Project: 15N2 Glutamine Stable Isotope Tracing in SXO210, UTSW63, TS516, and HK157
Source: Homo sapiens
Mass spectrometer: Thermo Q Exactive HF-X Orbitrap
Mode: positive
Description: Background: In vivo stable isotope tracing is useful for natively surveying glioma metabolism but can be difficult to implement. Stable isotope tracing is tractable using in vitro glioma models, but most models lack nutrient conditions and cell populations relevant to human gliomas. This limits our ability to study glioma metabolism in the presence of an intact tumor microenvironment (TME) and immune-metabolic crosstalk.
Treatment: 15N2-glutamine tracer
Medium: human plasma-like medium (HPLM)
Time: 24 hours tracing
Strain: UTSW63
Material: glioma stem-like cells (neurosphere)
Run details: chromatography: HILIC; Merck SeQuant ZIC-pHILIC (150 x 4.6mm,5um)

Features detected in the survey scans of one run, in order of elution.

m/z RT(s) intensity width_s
130.159 535 7.4e4 57
406.004 535 7.2e4 12
222.083 535 6.5e4 23
443.960 535 5.7e4 8
114.055 535 5.4e4 19
300.859 535 4.7e4 16
78.768 535 4.3e4 9
760.582 535 4.1e4 16
743.039 535 3.6e4 9
99.057 535 3.5e4 8
546.026 535 2.9e4 10
146.980 535 2.7e4 17
97.065 535 2.2e4 5
668.024 536 2.0e5 12
97.028 536 1.6e5 10
126.054 536 1.5e5 12
160.060 536 1.4e5 8
262.050 536 1.3e5 12
97.041 536 1.1e5 12
168.065 536 1.0e5 9
214.090 536 1.0e5 9
132.065 536 1.0e5 15
398.973 536 8.6e4 7
675.029 536 8.5e4 10
380.987 536 8.1e4 7
127.051 536 7.4e4 6
109.028 536 7.4e4 7
169.062 536 6.2e4 8
759.009 536 6.1e4 7
414.947 536 5.7e4 10
191.065 536 5.5e4 10
422.034 536 4.5e4 12
270.147 536 4.1e4 12
213.159 536 3.8e4 46
209.012 536 3.5e4 15
122.074 536 2.7e4 12
749.105 536 2.7e4 9
712.986 536 2.5e4 8
647.039 537 2.1e5 10
669.022 537 1.5e5 10
378.989 537 1.4e5 9
301.042 537 1.3e5 12
674.032 537 1.2e5 10
427.986 537 1.1e5 12
392.966 537 9.8e4 20
199.180 537 7.9e4 40
208.169 537 7.9e4 22
683.997 537 6.7e4 9
705.979 537 6.4e4 7
187.126 537 6.2e4 20
144.982 537 5.9e4 19
252.048 537 5.5e4 19
85.041 537 5.5e4 8
97.076 537 5.5e4 29
243.037 537 5.3e4 14
134.117 537 5.1e4 20
184.063 537 4.9e4 10
830.990 537 4.9e4 6
373.097 537 4.8e4 16
809.008 537 4.7e4 7
734.040 537 4.7e4 7
269.098 537 4.4e4 73
228.195 537 3.2e4 23
240.094 537 2.4e4 13
387.969 538 1.9e5 13
691.003 538 1.3e5 7
690.006 538 1.3e5 10
754.014 538 6.9e4 6
147.076 538 5.3e4 6
122.056 538 5.2e4 28
180.086 538 5.0e4 19
394.982 538 4.3e4 6
400.970 538 3.9e4 8
354.011 538 3.5e4 9
616.071 538 3.3e4 8
432.085 538 2.7e4 15
347.043 538 2.5e4 11
281.050 538 2.4e4 11
425.925 539 3.6e4 12
386.972 539 2.8e4 6
207.158 539 2.2e4 45
136.061 541 1.6e5 8
409.951 541 1.4e5 13
351.011 541 7.8e4 9
431.933 541 6.0e4 8
251.053 541 5.3e4 30
349.016 542 1.7e5 11
393.977 542 1.2e5 15
260.906 542 5.4e4 18
112.075 542 2.9e4 20
85.041 542 2.3e4 5
370.998 543 6.9e4 7
415.959 543 3.8e4 12
534.871 543 2.7e4 45
374.035 543 2.5e4 11
416.860 544 2.7e4 9
280.982 544 2.2e4 7
339.882 544 2.0e4 35
96.921 545 1.3e5 81
207.971 545 4.5e4 11
291.128 545 3.1e4 9
342.854 545 2.6e4 26
391.909 545 2.5e4 8
134.081 546 2.0e4 18
518.898 548 3.9e4 34
85.028 548 2.6e4 20
177.951 548 2.6e4 35
232.139 548 2.5e4 8
283.018 549 9.8e4 8
98.984 549 8.9e4 8
304.999 549 8.3e4 8
244.932 549 6.1e4 38
320.973 549 6.0e4 7
450.016 549 3.7e4 9
319.876 549 2.7e4 12
163.075 549 1.9e4 12
298.992 550 3.5e4 8
206.054 550 2.8e4 23
156.113 550 2.3e4 16
179.987 550 2.1e4 19
428.034 551 9.5e4 16
261.036 551 2.2e4 9
224.830 552 4.9e4 9
484.274 552 4.2e4 11
396.841 552 2.6e4 38
122.088 552 1.9e4 25
242.641 553 1.5e5 12
352.115 553 5.6e4 11
220.924 553 4.7e4 47
465.141 553 3.6e4 9
352.053 553 3.5e4 7
438.129 553 2.7e4 8
151.096 553 2.3e4 47
259.909 553 2.2e4 11
153.091 553 2.0e4 18
437.131 555 9.9e4 11
459.113 555 3.9e4 13
374.097 555 3.5e4 7
386.962 555 3.2e4 13
353.113 555 2.6e4 7
338.340 555 2.4e4 13
279.685 555 2.0e4 23
246.921 555 1.8e4 14
202.885 556 2.5e4 69
118.064 556 2.2e4 7
142.035 556 2.1e4 5
349.006 557 1.9e5 11
136.061 557 1.6e5 8
142.947 557 1.4e5 42
305.016 557 1.2e5 13
138.029 557 9.0e4 8
326.998 557 6.5e4 9
370.988 557 3.5e4 11
408.943 557 3.3e4 13
174.895 557 3.2e4 22
107.966 557 2.7e4 21
348.980 557 2.4e4 7
156.040 558 7.4e4 9
342.972 558 3.0e4 9
166.051 558 2.8e4 31
172.096 558 2.8e4 21
193.133 558 2.2e4 13
180.903 559 7.3e4 31
427.093 561 1.6e5 11
428.090 561 3.4e4 12
118.088 561 3.1e4 18
206.966 561 2.7e4 7
161.977 561 2.7e4 12
193.996 561 2.6e4 15
235.079 561 2.0e4 19
195.961 561 2.0e4 11
263.086 562 1.9e5 31
122.083 562 8.7e4 39
449.075 562 6.2e4 9
190.992 562 4.7e4 8
196.877 562 4.1e4 18
304.160 562 3.0e4 8
178.022 562 2.8e4 18
465.049 562 2.7e4 11
85.041 562 2.6e4 19
158.012 562 2.2e4 31
286.071 562 2.1e4 32
471.057 562 1.9e4 9
158.921 563 8.6e4 21
273.973 563 3.1e4 16
273.036 563 2.9e4 6
306.973 563 2.8e4 13
253.043 564 2.0e5 14
136.061 564 1.8e5 19
251.991 564 5.0e4 13
367.990 564 2.8e4 19
159.112 564 2.5e4 67
82.052 564 2.3e4 15
214.035 564 2.0e4 12
121.101 564 2.0e4 23
275.025 565 1.1e5 12
290.999 565 9.9e4 11
164.929 565 7.1e4 43
236.017 565 5.3e4 12
257.999 565 3.0e4 16
380.867 565 2.7e4 26
258.880 565 2.1e4 20
149.070 566 8.3e4 7
98.918 566 4.0e4 53
204.051 566 3.7e4 14
149.059 566 2.3e4 21
307.050 568 2.8e4 28
321.912 568 2.4e4 41
312.981 568 2.3e4 9
194.966 569 4.9e4 7
206.066 569 2.7e4 62
285.068 570 2.1e5 28
178.992 570 5.9e4 8
427.986 570 3.7e4 11
200.974 570 3.3e4 8
305.897 570 2.5e4 32
360.864 570 2.4e4 65
370.120 570 2.0e4 18
445.135 570 1.9e4 18
611.023 571 1.4e5 11
626.997 571 9.5e4 11
584.085 571 6.5e4 9
648.979 571 6.0e4 11
216.948 571 2.6e4 7
124.058 571 2.5e4 18
221.016 571 2.1e4 27
97.028 572 2.2e5 11
426.989 572 1.9e5 11
589.041 572 1.3e5 11
406.004 572 1.2e5 11
442.963 572 6.3e4 12
422.034 572 5.7e4 9
664.952 572 2.3e4 9
633.004 573 6.9e4 9
261.036 573 3.1e4 11
166.086 573 2.7e4 11
110.060 573 2.1e4 13
605.015 575 5.1e4 11
90.074 575 4.0e4 19
98.984 575 3.1e4 14
115.050 575 2.4e4 31
149.044 575 2.2e4 32
403.130 575 2.2e4 8
320.973 575 2.0e4 11
283.018 576 4.5e4 8
303.902 576 3.2e4 6
124.085 576 2.7e4 47
354.856 576 2.5e4 32
197.053 576 2.5e4 41
120.966 576 2.2e4 18
368.027 576 2.1e4 41
134.936 576 2.1e4 20
257.967 576 2.0e4 6
375.222 577 1.4e5 12
103.086 577 7.7e4 105
122.088 577 2.3e4 22
141.065 577 2.2e4 26
127.039 577 2.2e4 8
320.872 578 8.3e4 80
122.107 578 4.0e4 8
234.909 578 2.1e4 14
80.948 579 1.1e5 82
112.895 579 7.4e4 80
420.831 579 3.1e4 14
442.856 579 2.6e4 73
160.096 579 2.4e4 49
364.864 579 2.3e4 9
230.957 579 2.1e4 9
584.353 579 2.0e4 11
277.102 580 1.3e5 7
88.050 580 1.2e5 170
382.875 580 5.4e4 79
412.962 580 2.2e4 15
247.003 580 2.2e4 27
163.075 580 2.0e4 9
290.883 580 1.9e4 11
278.099 582 7.9e4 7
236.898 582 3.0e4 36
416.859 582 2.6e4 23
224.062 582 2.4e4 8
131.117 582 2.2e4 20
258.880 582 1.9e4 18
340.880 582 1.9e4 12
82.945 583 4.1e4 81
188.115 583 4.0e4 7
337.886 583 2.9e4 38
449.112 583 1.9e4 49
184.919 584 5.7e4 67
200.893 584 3.7e4 16
338.340 584 3.6e4 14
230.915 584 2.9e4 40
454.813 584 2.3e4 16
396.840 584 2.2e4 8
218.936 584 2.1e4 33
90.074 585 4.0e4 12
400.886 585 3.0e4 21
342.854 585 2.4e4 15
128.081 585 2.0e4 16
134.081 585 1.9e4 15
304.898 586 1.0e5 49
294.876 586 4.4e4 13
296.102 586 2.5e4 18
412.888 586 2.3e4 18
381.879 586 2.2e4 11
338.883 588 9.6e4 60
398.849 588 5.6e4 90
204.097 588 2.4e4 45
404.857 588 2.1e4 11
302.018 588 2.0e4 13
157.169 589 2.9e4 20
370.120 589 2.3e4 21
334.960 589 2.3e4 22
404.175 590 2.0e4 19
136.061 591 1.9e5 27
340.079 591 4.4e4 9
679.102 591 3.0e4 11
611.931 591 3.0e4 14
396.914 591 2.4e4 79
517.902 591 2.4e4 14
179.987 591 1.9e4 12
301.042 592 6.0e4 13
589.921 592 5.9e4 14
162.899 592 5.2e4 26
687.885 592 3.0e4 13
591.004 592 2.9e4 14
149.070 592 2.9e4 14
605.882 592 2.6e4 19
362.061 592 2.5e4 7
89.086 592 1.9e4 70
213.123 592 1.9e4 33
635.138 593 1.5e5 11
657.120 593 6.6e4 13
573.947 593 6.5e4 11
671.911 593 5.8e4 13
90.074 593 5.3e4 6
251.053 593 4.7e4 36
177.086 593 4.7e4 9
145.097 593 4.6e4 28
252.048 593 3.9e4 9
655.937 593 3.6e4 13
228.195 593 3.5e4 20
532.972 593 3.3e4 8
710.033 593 3.2e4 14
693.892 593 3.1e4 11
118.065 593 3.0e4 29
307.082 593 3.0e4 11
297.098 593 2.7e4 14
313.113 593 2.5e4 25
627.905 593 2.1e4 12
98.975 593 1.9e4 14
744.079 595 9.9e4 11
651.112 595 6.3e4 11
331.053 595 3.4e4 9
673.094 595 3.3e4 15
484.114 595 3.1e4 13
410.024 595 2.7e4 8
175.118 595 2.5e4 49
281.050 595 1.9e4 54
508.998 596 2.4e5 11
567.926 596 1.9e5 16
570.996 596 1.7e5 14
551.965 596 1.7e5 12
181.028 596 1.5e5 35
589.007 596 1.5e5 12
112.086 596 1.3e5 338
589.907 596 1.2e5 13
567.939 596 1.1e5 13
248.034 596 8.5e4 35
586.974 596 7.1e4 13
567.967 596 5.9e4 8
589.949 596 5.0e4 12
611.902 596 4.4e4 13
403.131 596 3.7e4 8
293.096 596 3.3e4 11
695.076 596 3.0e4 14
234.917 596 2.7e4 34
219.026 596 2.1e4 48
545.957 597 2.1e5 13
573.933 597 1.1e5 16
122.056 597 7.0e4 59
649.928 597 4.4e4 12
120.065 597 4.0e4 45
569.923 597 3.9e4 18
205.081 597 3.8e4 8
633.956 597 3.6e4 13
595.928 597 3.4e4 12
605.895 597 3.2e4 12
197.052 597 3.2e4 11
611.974 597 3.0e4 15
627.877 597 2.9e4 8
153.980 597 2.2e4 25
583.913 597 2.1e4 11
141.113 598 2.3e5 131
140.001 598 9.3e4 42
224.829 598 5.1e4 25
627.946 598 2.8e4 14
568.927 599 4.5e4 12
122.073 599 3.1e4 33
240.039 599 2.8e4 14
322.076 599 2.7e4 74
